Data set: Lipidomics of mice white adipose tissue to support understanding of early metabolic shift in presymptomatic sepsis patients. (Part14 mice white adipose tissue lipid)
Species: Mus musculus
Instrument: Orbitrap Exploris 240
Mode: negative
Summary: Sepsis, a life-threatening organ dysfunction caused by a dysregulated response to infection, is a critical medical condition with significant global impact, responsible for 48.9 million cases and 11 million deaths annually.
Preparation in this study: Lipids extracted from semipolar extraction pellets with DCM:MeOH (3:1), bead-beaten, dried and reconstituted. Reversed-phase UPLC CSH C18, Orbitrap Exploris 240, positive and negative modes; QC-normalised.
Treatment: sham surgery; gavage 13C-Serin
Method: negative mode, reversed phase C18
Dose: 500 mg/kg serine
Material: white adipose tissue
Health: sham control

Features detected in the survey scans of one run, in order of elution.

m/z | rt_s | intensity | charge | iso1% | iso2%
231.918 | 312 | 1.9e5 | - | - | -
352.853 | 312 | 1.9e5 | - | - | -
838.011 | 314 | 8.0e5 | 1 | 72 | 104
829.980 | 314 | 3.7e5 | 1 | 62 | 70
755.115 | 314 | 3.5e5 | - | - | -
829.116 | 314 | 3.4e5 | 1 | 55 | -
827.982 | 314 | 2.8e5 | - | - | -
757.114 | 314 | 2.3e5 | 1 | 50 | -
341.049 | 314 | 2.3e5 | - | - | -
848.041 | 315 | 3.3e5 | 1 | 72 | 86
776.036 | 315 | 3.1e5 | 1 | 44 | -
756.115 | 315 | 3.0e5 | - | - | -
774.038 | 315 | 2.6e5 | 1 | 73 | -
824.546 | 315 | 2.5e5 | - | - | -
895.016 | 315 | 2.2e5 | - | - | -
831.113 | 316 | 4.7e5 | - | - | -
901.038 | 316 | 3.5e5 | 1 | 85 | -
653.087 | 316 | 4.7e5 | 1 | 55 | 59
866.007 | 316 | 4.6e5 | - | - | -
802.122 | 316 | 4.4e5 | - | - | -
903.981 | 316 | 1.9e5 | - | - | -
948.018 | 316 | 1.8e5 | - | - | -
203.087 | 317 | 9.1e5 | - | - | -
876.037 | 317 | 6.7e5 | - | - | -
815.141 | 317 | 6.2e5 | - | - | -
877.037 | 317 | 6.2e5 | - | - | -
833.035 | 317 | 5.7e5 | 1 | 82 | 95
816.142 | 317 | 5.4e5 | 1 | 61 | -
891.008 | 317 | 5.2e5 | 1 | 72 | 101
867.009 | 317 | 4.6e5 | - | - | -
203.074 | 317 | 3.1e5 | - | - | -
813.125 | 317 | 2.7e5 | 1 | 47 | -
201.071 | 317 | 2.5e5 | - | - | -
938.043 | 317 | 2.1e5 | 1 | 76 | 79
906.979 | 317 | 1.8e5 | - | - | -
902.113 | 318 | 5.3e5 | 1 | 60 | -
803.121 | 318 | 3.7e5 | 1 | 76 | -
928.014 | 318 | 3.3e5 | 1 | 65 | 86
227.492 | 318 | 2.3e5 | - | - | -
879.972 | 318 | 1.6e5 | - | - | -
745.550 | 318 | 9.7e5 | 1 | 57 | -
771.517 | 318 | 8.4e5 | 1 | 46 | -
832.113 | 318 | 4.0e5 | - | - | -
729.178 | 318 | 3.3e5 | 1 | 72 | 64
903.037 | 318 | 2.4e5 | - | - | -
849.111 | 318 | 2.2e5 | - | - | -
829.156 | 318 | 1.8e5 | - | - | -
905.977 | 319 | 3.1e5 | - | - | -
946.019 | 319 | 2.1e5 | 1 | 70 | -
808.037 | 319 | 2.0e5 | - | - | -
810.036 | 321 | 1.9e5 | - | - | -
926.055 | 322 | 2.3e5 | 1 | 61 | 49
934.084 | 322 | 2.3e5 | 1 | 63 | 66
924.056 | 322 | 2.3e5 | - | - | -
925.057 | 323 | 2.4e5 | - | - | -
1028.049 | 324 | 8.0e5 | 1 | 85 | 94
956.151 | 324 | 6.4e5 | 1 | 80 | 64
1018.020 | 324 | 4.7e5 | 1 | 90 | -
820.072 | 324 | 3.2e5 | 1 | 58 | -
1039.078 | 324 | 2.4e5 | 1 | 77 | 44
1038.078 | 324 | 2.2e5 | - | - | -
874.050 | 324 | 2.0e5 | 1 | 56 | -
876.151 | 324 | 2.0e5 | 1 | 78 | 44
803.105 | 325 | 9.4e5 | 1 | 69 | 65
842.127 | 325 | 8.1e5 | 1 | 68 | 50
1007.148 | 325 | 7.9e5 | 1 | 82 | 80
1020.018 | 325 | 6.4e5 | 1 | 70 | 57
929.131 | 325 | 5.1e5 | 1 | 80 | 104
1438.302 | 325 | 3.2e5 | 1 | 134 | -
785.180 | 325 | 3.2e5 | 1 | 64 | 62
883.056 | 325 | 2.8e5 | - | - | -
846.155 | 325 | 2.5e5 | 1 | 71 | 87
837.044 | 325 | 1.7e5 | 1 | 52 | -
884.053 | 325 | 3.6e5 | - | - | -
845.076 | 325 | 2.3e5 | 1 | 57 | 82
741.213 | 325 | 1.6e5 | - | - | -
830.104 | 325 | 1.6e5 | - | - | -
297.047 | 326 | 2.8e5 | 1 | 21 | -
872.053 | 326 | 1.6e5 | 1 | 68 | -
882.055 | 327 | 2.7e5 | - | - | -
832.513 | 330 | 3.2e5 | 1 | 49 | -
857.518 | 331 | 4.3e5 | 1 | 43 | 17
303.939 | 331 | 1.9e5 | - | - | -
789.144 | 331 | 4.5e5 | 1 | 79 | 66
893.085 | 331 | 4.5e5 | - | - | -
902.113 | 331 | 2.8e5 | - | - | -
954.123 | 331 | 2.0e5 | 1 | 87 | -
857.132 | 332 | 1.3e6 | 1 | 71 | -
891.008 | 332 | 3.8e5 | 1 | 55 | 73
203.087 | 332 | 3.7e5 | - | - | -
886.053 | 332 | 2.8e5 | - | - | -
901.037 | 332 | 2.2e5 | 1 | 79 | 80
953.123 | 332 | 1.9e5 | - | - | -
895.012 | 332 | 1.6e5 | 1 | 54 | 52
779.115 | 333 | 1.2e6 | 1 | 74 | 97
806.135 | 333 | 1.1e6 | 1 | 66 | 59
876.038 | 333 | 3.7e5 | 1 | 73 | -
895.083 | 333 | 3.6e5 | - | - | -
866.008 | 333 | 2.9e5 | 1 | 81 | -
903.114 | 333 | 2.6e5 | 1 | 84 | 50
815.140 | 333 | 2.5e5 | 1 | 77 | 56
930.013 | 333 | 2.0e5 | 1 | 55 | 40
928.015 | 333 | 1.8e5 | 1 | 84 | -
811.127 | 333 | 1.8e5 | 1 | 68 | 39
946.018 | 333 | 1.7e5 | 1 | 77 | 97
833.035 | 333 | 2.0e5 | 1 | 67 | 91
209.834 | 336 | 2.1e5 | - | - | -
231.918 | 336 | 1.7e5 | - | - | -
1020.018 | 339 | 1.0e6 | 1 | 67 | 56
1018.020 | 339 | 7.9e5 | 1 | 82 | -
1007.148 | 339 | 5.0e5 | 1 | 78 | -
874.560 | 339 | 2.2e5 | 1 | 60 | 18
1066.025 | 339 | 1.7e5 | 1 | 67 | 56
849.110 | 339 | 1.6e5 | 1 | 79 | -
1009.125 | 340 | 9.2e5 | 1 | 77 | 72
219.845 | 340 | 6.7e5 | - | - | -
1038.078 | 340 | 6.2e5 | 1 | 83 | 84
956.153 | 340 | 3.6e5 | 1 | 82 | 77
929.132 | 340 | 2.7e5 | 1 | 78 | 99
883.533 | 340 | 6.8e5 | 1 | 52 | 20
257.819 | 340 | 1.6e5 | - | - | -
221.842 | 342 | 4.4e5 | - | - | -
832.513 | 343 | 2.2e5 | 1 | 69 | -
848.040 | 344 | 1.5e6 | 1 | 67 | 82
870.001 | 344 | 6.0e5 | 1 | 67 | 47
868.003 | 344 | 4.8e5 | 1 | 71 | -
858.068 | 344 | 3.7e5 | 1 | 52 | 44
857.131 | 344 | 3.4e5 | 1 | 70 | -
789.144 | 344 | 3.4e5 | 1 | 73 | 59
860.110 | 344 | 2.4e5 | - | - | -
862.097 | 344 | 2.1e5 | 1 | 71 | 69
779.115 | 344 | 1.8e5 | 1 | 68 | 93
801.120 | 344 | 1.8e5 | - | - | -
829.980 | 344 | 8.1e5 | 1 | 57 | 60
827.982 | 344 | 5.7e5 | 1 | 69 | -
817.158 | 344 | 3.3e5 | 1 | 80 | 58
990.026 | 344 | 2.1e5 | 1 | 74 | 53
774.528 | 344 | 2.1e5 | 1 | 43 | 14
919.074 | 344 | 1.8e5 | 1 | 81 | 77
927.969 | 344 | 1.7e5 | 1 | 75 | -
863.162 | 345 | 5.6e5 | 1 | 80 | 63
952.051 | 345 | 3.8e5 | 1 | 81 | 101
937.999 | 345 | 3.7e5 | 1 | 64 | 88
882.059 | 345 | 2.8e5 | 1 | 86 | -
942.023 | 345 | 2.7e5 | 1 | 94 | -
929.968 | 345 | 2.3e5 | 1 | 67 | 67
948.024 | 345 | 1.8e5 | 1 | 72 | 47
979.130 | 345 | 1.7e5 | 1 | 75 | 84
747.115 | 345 | 1.7e5 | - | - | -
979.997 | 345 | 1.6e5 | 1 | 71 | 69
944.020 | 346 | 3.9e5 | 1 | 67 | 50
746.117 | 346 | 2.1e5 | - | - | -
255.822 | 346 | 1.6e5 | - | - | -
210.950 | 348 | 4.5e5 | - | - | -
1038.078 | 349 | 1.0e6 | 1 | 95 | 81
221.025 | 349 | 2.6e5 | - | - | -
1026.060 | 349 | 1.8e5 | 1 | 87 | -
1066.026 | 349 | 1.8e5 | 1 | 83 | 49
935.125 | 349 | 1.8e5 | 1 | 49 | 32
1007.148 | 350 | 1.1e6 | 1 | 77 | -
929.132 | 350 | 6.2e5 | 1 | 77 | 109
956.151 | 350 | 6.1e5 | 1 | 92 | 79
733.550 | 350 | 4.8e5 | 1 | 45 | -
849.112 | 350 | 3.2e5 | 1 | 65 | 54
782.040 | 352 | 1.0e6 | 1 | 44 | 24
776.048 | 352 | 1.8e5 | 1 | 57 | -
788.073 | 352 | 1.5e6 | 1 | 64 | 73
770.013 | 352 | 9.4e5 | 1 | 54 | 51
768.016 | 352 | 7.2e5 | 1 | 58 | -
798.102 | 352 | 3.5e5 | 1 | 66 | 46
859.534 | 352 | 2.0e5 | 1 | 49 | -
808.513 | 352 | 1.8e5 | 1 | 57 | 20
883.533 | 352 | 1.7e5 | - | - | -
572.213 | 353 | 3.2e5 | 1 | 42 | 60
562.184 | 353 | 2.6e5 | 1 | 40 | 110
893.087 | 354 | 3.6e5 | - | - | -
894.085 | 355 | 4.1e5 | 1 | 63 | -
939.161 | 356 | 4.6e5 | 1 | 92 | 73
671.100 | 356 | 1.9e5 | - | - | -
903.980 | 357 | 2.9e5 | 1 | 82 | -
802.123 | 357 | 2.7e5 | - | - | -
815.139 | 357 | 2.5e5 | - | - | -
914.008 | 357 | 2.4e5 | 1 | 71 | 100
903.115 | 357 | 2.1e5 | 1 | 75 | 91
800.544 | 358 | 8.1e5 | 1 | 50 | 17
905.977 | 358 | 4.5e5 | 1 | 72 | 60
891.010 | 358 | 3.9e5 | 1 | 60 | 95
866.008 | 358 | 3.9e5 | 1 | 72 | -
876.040 | 358 | 3.8e5 | 1 | 65 | -
833.109 | 358 | 3.1e5 | 1 | 47 | 39
831.112 | 358 | 2.8e5 | - | - | -
832.109 | 358 | 2.5e5 | - | - | -
816.140 | 358 | 2.1e5 | - | - | -
895.014 | 358 | 2.1e5 | 1 | 55 | 65
928.016 | 358 | 2.0e5 | 1 | 76 | 75
901.038 | 358 | 1.8e5 | 1 | 65 | 72
924.039 | 358 | 1.8e5 | 1 | 64 | 65
833.035 | 358 | 1.6e5 | 1 | 67 | -
824.068 | 359 | 2.1e5 | 1 | 54 | 61
822.070 | 359 | 1.7e5 | 1 | 80 | -
